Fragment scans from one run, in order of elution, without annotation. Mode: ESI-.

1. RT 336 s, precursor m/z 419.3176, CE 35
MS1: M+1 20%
81.996 [19] | 82.935 [19] | 89.024 [100] | 114.031 [19] | 136.099 [19] | 148.956 [25] | 192.083 [20] | 216.943 [27] | 278.200 [19] | 289.942 [19] | 322.194 [20] | 328.232 [20] | 334.994 [20] | 357.282 [44] | 375.273 [27] | 412.223 [19]

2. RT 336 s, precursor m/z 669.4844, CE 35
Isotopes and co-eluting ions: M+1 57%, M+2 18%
102.005 [80] | 104.999 [92] | 109.935 [98] | 121.150 [97] | 128.914 [90] | 136.929 [91] | 185.870 [84] | 187.959 [100] | 195.024 [87] | 517.047 [99] | 657.236 [89]

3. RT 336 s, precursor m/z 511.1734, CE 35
96.124 [23] | 96.128 [20] | 102.956 [82] | 102.960 [25] | 103.862 [19] | 112.985 [51] | 126.890 [18] | 170.944 [23] | 171.149 [19] | 223.915 [21] | 225.268 [20] | 228.015 [20] | 238.930 [64] | 284.818 [21] | 306.916 [35] | 315.061 [29] | 333.072 [100] | 429.056 [21] | 465.168 [95]

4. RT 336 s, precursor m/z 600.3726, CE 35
105.001 [70] | 106.944 [43] | 266.047 [48] | 290.322 [45] | 321.978 [56] | 355.341 [45] | 402.132 [44] | 480.297 [55] | 554.367 [100] | 588.225 [43]

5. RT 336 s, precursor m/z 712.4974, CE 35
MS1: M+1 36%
105.019 [83] | 141.130 [86] | 144.815 [80] | 161.085 [78] | 175.222 [88] | 253.040 [86] | 332.805 [94] | 419.458 [86] | 419.492 [97] | 594.285 [90] | 600.729 [100] | 612.963 [99]

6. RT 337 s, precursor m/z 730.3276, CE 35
89.121 [11] | 100.933 [19] | 115.921 [14] | 158.975 [37] | 234.880 [11] | 249.023 [11] | 299.172 [11] | 462.288 [62] | 552.339 [56] | 594.384 [43] | 684.436 [100]

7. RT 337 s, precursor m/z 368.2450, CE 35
61.043 [16] | 135.825 [18] | 137.927 [17] | 137.948 [17] | 183.050 [29] | 199.045 [26] | 224.076 [64] | 268.068 [19] | 296.096 [58] | 307.829 [16] | 324.092 [100] | 358.347 [20]

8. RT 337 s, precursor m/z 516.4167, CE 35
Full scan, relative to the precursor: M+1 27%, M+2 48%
79.430 [13] | 90.668 [16] | 91.237 [15] | 131.422 [16] | 142.555 [15] | 147.275 [17] | 147.294 [25] | 147.302 [27] | 147.311 [65] | 147.321 [33] | 147.330 [25] | 147.339 [13] | 147.348 [16] | 164.890 [14] | 173.408 [100] | 184.494 [16] | 297.263 [14] | 412.560 [15]

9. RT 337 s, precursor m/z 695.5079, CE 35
82.892 [84] | 101.027 [83] | 169.049 [92] | 236.155 [86] | 270.897 [100] | 293.014 [89] | 312.839 [91] | 417.806 [90]

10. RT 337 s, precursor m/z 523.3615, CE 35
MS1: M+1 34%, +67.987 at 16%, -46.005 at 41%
111.938 [54] | 112.985 [100] | 119.959 [52] | 177.109 [55] | 207.179 [73] | 207.262 [49] | 246.090 [52] | 469.209 [98]

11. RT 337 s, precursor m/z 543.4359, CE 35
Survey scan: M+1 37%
158.018 [83] | 374.096 [100] | 430.982 [75] | 495.946 [97]

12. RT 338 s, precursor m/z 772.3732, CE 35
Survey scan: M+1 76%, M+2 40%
100.933 [57] | 104.909 [20] | 115.920 [22] | 158.974 [55] | 168.909 [24] | 184.843 [24] | 214.827 [25] | 353.652 [27] | 359.026 [24] | 408.173 [25] | 430.189 [29] | 462.284 [78] | 468.856 [28] | 486.388 [28] | 594.381 [100] | 712.542 [29] | 726.478 [85] | 735.734 [27]

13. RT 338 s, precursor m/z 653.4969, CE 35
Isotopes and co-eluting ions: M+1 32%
220.125 [88] | 252.758 [100] | 360.706 [86] | 415.883 [88]

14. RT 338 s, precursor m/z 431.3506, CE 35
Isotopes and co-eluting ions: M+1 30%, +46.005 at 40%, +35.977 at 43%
70.928 [27] | 87.911 [28] | 123.987 [28] | 165.055 [46] | 361.119 [27] | 431.351 [100]

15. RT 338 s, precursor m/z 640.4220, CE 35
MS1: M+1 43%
100.933 [71] | 115.920 [40] | 158.975 [100] | 432.414 [24] | 479.844 [23]

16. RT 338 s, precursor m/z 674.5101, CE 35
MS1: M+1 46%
128.005 [10] | 246.160 [12] | 285.780 [11] | 496.033 [10] | 544.869 [12] | 554.251 [12] | 614.531 [12] | 674.510 [100]

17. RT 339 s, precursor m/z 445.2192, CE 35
68.995 [40] | 104.953 [11] | 112.985 [100] | 190.931 [5] | 274.018 [4]

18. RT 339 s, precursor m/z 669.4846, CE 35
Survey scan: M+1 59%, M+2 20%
90.115 [82] | 107.914 [73] | 128.871 [79] | 131.005 [77] | 190.874 [87] | 323.205 [95] | 362.782 [77] | 374.671 [76] | 502.068 [80] | 538.665 [78] | 556.899 [78] | 630.795 [100] | 635.240 [95]

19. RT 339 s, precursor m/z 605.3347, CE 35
100.933 [100] | 115.920 [64] | 131.894 [17] | 135.873 [15] | 144.025 [18] | 144.080 [17] | 144.179 [17] | 151.091 [16] | 158.975 [87] | 187.981 [17] | 246.257 [16] | 310.123 [17] | 384.173 [16] | 422.872 [18] | 456.799 [18]

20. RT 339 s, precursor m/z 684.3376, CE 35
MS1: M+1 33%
112.985 [80] | 128.894 [23] | 194.193 [21] | 208.957 [24] | 329.011 [22] | 331.077 [23] | 344.384 [20] | 406.756 [25] | 426.290 [29] | 431.053 [24] | 505.315 [28] | 506.321 [100] | 582.742 [25] | 638.413 [44]

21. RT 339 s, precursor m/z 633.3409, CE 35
210.790 [70] | 236.796 [79] | 269.843 [75] | 362.982 [72] | 426.650 [100]

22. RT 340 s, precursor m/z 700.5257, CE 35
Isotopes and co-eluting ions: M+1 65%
128.972 [15] | 176.063 [14] | 217.854 [17] | 522.343 [29] | 700.531 [100]

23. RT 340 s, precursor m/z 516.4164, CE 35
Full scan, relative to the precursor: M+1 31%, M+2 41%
194.075 [97] | 268.270 [100] | 418.082 [100] | 421.752 [86] | 450.341 [87] | 474.989 [94]

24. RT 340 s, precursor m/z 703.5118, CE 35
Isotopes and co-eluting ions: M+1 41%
109.894 [76] | 133.016 [90] | 179.071 [80] | 262.760 [91] | 319.979 [79] | 380.217 [74] | 401.046 [76] | 478.765 [100] | 544.841 [86] | 567.691 [85] | 669.258 [77]

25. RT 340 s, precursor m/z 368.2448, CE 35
89.028 [24] | 114.088 [26] | 189.138 [25] | 199.044 [45] | 224.076 [100] | 244.735 [25] | 264.035 [37] | 282.901 [25] | 296.096 [89] | 296.335 [30] | 324.091 [89]

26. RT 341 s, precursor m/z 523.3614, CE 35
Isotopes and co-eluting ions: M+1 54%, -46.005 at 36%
80.541 [11] | 112.985 [21] | 173.401 [100] | 173.411 [90] | 184.538 [14] | 214.729 [13] | 411.761 [13] | 469.213 [15]

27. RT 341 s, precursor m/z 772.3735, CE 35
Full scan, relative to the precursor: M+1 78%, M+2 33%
90.900 [12] | 92.863 [12] | 94.898 [10] | 100.933 [53] | 104.947 [16] | 114.841 [16] | 115.920 [20] | 135.151 [17] | 150.100 [20] | 158.974 [98] | 174.796 [19] | 179.787 [20] | 235.041 [20] | 275.176 [29] | 434.977 [25] | 437.433 [23] | 450.366 [22] | 462.283 [73] | 594.381 [97] | 601.325 [27] | 726.476 [100]

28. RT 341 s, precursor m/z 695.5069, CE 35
83.968 [92] | 313.008 [99] | 374.169 [98] | 533.702 [100]

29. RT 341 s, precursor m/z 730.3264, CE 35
93.889 [12] | 100.934 [41] | 115.921 [15] | 158.975 [25] | 160.863 [14] | 199.008 [18] | 213.753 [17] | 462.288 [100] | 552.338 [91] | 594.385 [73] | 684.435 [85]

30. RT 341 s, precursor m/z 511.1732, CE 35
80.943 [15] | 102.956 [41] | 112.985 [28] | 228.013 [18] | 238.930 [41] | 306.917 [32] | 315.060 [25] | 333.072 [100] | 398.838 [17] | 465.168 [91] | 508.714 [18]

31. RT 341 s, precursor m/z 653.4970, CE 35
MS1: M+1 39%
89.051 [75] | 151.171 [100] | 165.841 [85] | 292.941 [78] | 325.126 [100] | 357.321 [90] | 517.956 [100]

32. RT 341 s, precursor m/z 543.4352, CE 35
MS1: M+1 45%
83.034 [86] | 99.945 [85] | 513.797 [100] | 537.146 [97]

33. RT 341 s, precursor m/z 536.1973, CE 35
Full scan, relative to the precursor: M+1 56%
70.999 [31] | 89.024 [42] | 103.002 [35] | 225.998 [47] | 270.864 [39] | 298.930 [35] | 358.096 [99] | 421.295 [31] | 433.533 [35] | 479.462 [39] | 490.194 [100] | 532.340 [35]

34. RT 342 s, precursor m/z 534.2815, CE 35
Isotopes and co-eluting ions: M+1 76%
84.008 [87] | 126.885 [92] | 159.199 [85] | 173.204 [85] | 203.917 [98] | 237.893 [88] | 295.141 [100] | 326.273 [90] | 337.803 [98] | 350.965 [93]

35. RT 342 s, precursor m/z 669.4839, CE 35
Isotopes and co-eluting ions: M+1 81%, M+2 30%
81.375 [9] | 137.459 [10] | 160.870 [9] | 173.404 [100] | 178.338 [9] | 236.666 [9] | 239.900 [10] | 344.593 [9]

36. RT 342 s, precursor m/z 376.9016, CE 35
66.087 [37] | 104.953 [100] | 106.989 [48] | 112.927 [42] | 117.013 [44] | 123.096 [48] | 168.897 [41] | 331.266 [47] | 346.420 [47]

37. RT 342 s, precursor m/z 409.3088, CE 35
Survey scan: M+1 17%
73.215 [5] | 79.005 [5] | 88.323 [4] | 89.416 [5] | 89.471 [5] | 173.399 [8] | 173.408 [57] | 183.910 [5] | 200.263 [5] | 249.636 [5] | 249.671 [5] | 323.541 [5] | 409.309 [100]

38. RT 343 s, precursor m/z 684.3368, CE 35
92.881 [22] | 99.091 [23] | 104.991 [25] | 112.985 [83] | 120.857 [23] | 144.144 [24] | 475.255 [22] | 478.975 [23] | 505.321 [36] | 506.319 [100] | 591.950 [21] | 632.535 [27] | 638.417 [52]

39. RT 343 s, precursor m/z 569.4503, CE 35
391.232 [100] | 424.306 [7] | 516.568 [8] | 523.329 [57]

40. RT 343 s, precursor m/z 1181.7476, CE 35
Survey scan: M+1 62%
109.886 [18] | 117.014 [21] | 134.857 [23] | 159.058 [26] | 235.923 [36] | 254.241 [28] | 307.762 [30] | 353.953 [34] | 447.899 [32] | 538.459 [33] | 728.700 [32] | 733.652 [35] | 801.089 [27] | 1181.747 [100]

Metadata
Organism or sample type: Homo sapiens
Mass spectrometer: Obitrap ID-X Tribrid
Clinical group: deceased body donor
Decomposition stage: Fresh
Material: tibial bone
Time: 2-10 days (fresh, pre-placement)
Method: HILIC, negative ESI, metabolomics
Study: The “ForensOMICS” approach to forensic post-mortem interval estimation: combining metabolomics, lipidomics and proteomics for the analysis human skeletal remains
